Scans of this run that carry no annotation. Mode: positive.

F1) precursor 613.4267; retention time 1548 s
129.9876 2
304.9734 2
613.4286 100

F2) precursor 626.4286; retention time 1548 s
626.4363 100

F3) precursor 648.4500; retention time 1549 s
309.2803 2
613.9319 1
648.4503 100

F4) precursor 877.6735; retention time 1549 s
877.6743 100

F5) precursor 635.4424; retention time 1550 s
90.9767 2
226.9518 5
362.9271 1
604.4242 2
635.4421 100

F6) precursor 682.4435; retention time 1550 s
613.4290 4
613.9312 2
648.4507 100
648.9523 69
649.4537 29
649.9569 11
650.4568 2

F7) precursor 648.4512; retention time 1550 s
309.2798 2
310.2838 1
648.4506 100

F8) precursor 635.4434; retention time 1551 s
90.9768 1
226.9523 3
309.2780 1
635.4429 100

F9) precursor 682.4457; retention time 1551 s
613.4285 2
648.4503 100
648.9521 75
649.4537 32
649.9543 9
650.4583 2

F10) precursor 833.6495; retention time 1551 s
648.4515 11
648.9521 3
831.6147 5
833.6486 100

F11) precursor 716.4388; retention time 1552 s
648.4514 100
648.9526 73
649.4536 33
649.9562 10
650.4573 3

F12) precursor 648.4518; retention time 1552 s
309.2800 2
648.4510 100

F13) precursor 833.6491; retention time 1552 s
265.9607 1
648.4502 4
648.9509 1
831.6154 3
833.6489 100

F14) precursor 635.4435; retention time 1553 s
226.9513 2
309.2777 1
633.4534 1
635.4426 100

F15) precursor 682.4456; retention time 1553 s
617.4541 2
648.4505 100
648.9523 77
649.4535 32
649.9549 9

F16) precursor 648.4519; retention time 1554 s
309.2801 2
648.4512 100

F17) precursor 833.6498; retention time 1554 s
648.4485 1
831.6171 2
833.6486 100

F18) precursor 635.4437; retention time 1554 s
226.9526 1
309.2811 1
633.4573 1
635.4426 100

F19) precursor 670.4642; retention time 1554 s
309.2796 2
635.4409 6
635.9437 7
636.4457 3
636.9452 1
670.4632 100

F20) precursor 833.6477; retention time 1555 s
648.4518 1
831.6172 2
833.6486 100

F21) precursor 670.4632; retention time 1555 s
309.2795 2
635.4421 3
635.9454 2
636.4478 1
670.4633 100

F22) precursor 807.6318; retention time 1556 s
635.4439 2
670.4628 12
670.9666 7
671.4667 3
807.6325 100

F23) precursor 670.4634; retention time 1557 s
309.2794 3
310.2834 1
635.4402 1
670.4632 100

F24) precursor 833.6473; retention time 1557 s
831.6168 1
833.6473 100

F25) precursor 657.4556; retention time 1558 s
626.4345 2
657.4551 100

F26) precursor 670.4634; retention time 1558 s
309.2794 3
310.2831 1
670.4634 100

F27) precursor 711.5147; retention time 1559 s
90.9764 10
643.5284 100
644.5314 42
645.5327 9
657.9554 3

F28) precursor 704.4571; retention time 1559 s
670.4640 100
670.9650 81
671.4664 31
671.9690 10

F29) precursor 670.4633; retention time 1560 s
309.2797 3
310.2831 1
670.4636 100

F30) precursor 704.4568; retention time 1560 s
670.4639 100
670.9656 84
671.4672 36
671.9698 9
672.4716 3

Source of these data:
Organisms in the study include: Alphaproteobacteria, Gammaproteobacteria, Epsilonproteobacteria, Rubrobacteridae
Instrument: maXis
Study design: Sixty difficult-to-grow marine and terrestrial bacterial strains from four phyla were cultivated and their intracellular metabolomes profiled by LC-MS/MS. The aim was to compare metabolic potential across strains and phyla and pre-select promising producers of novel natural products. The design has one extract per strain and no treatment groups.
Preparation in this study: Cultures (100 mL, mostly ASW/HD 1:10) grown 3-5 days; biomass extracted with acetone, reconstituted in acetonitrile; UPLC C18 column, positive ESI, Bruker maXis HD QToF, data-dependent MS/MS.
Extract: acetone extract of biomass
Material: bacterial cells
Method: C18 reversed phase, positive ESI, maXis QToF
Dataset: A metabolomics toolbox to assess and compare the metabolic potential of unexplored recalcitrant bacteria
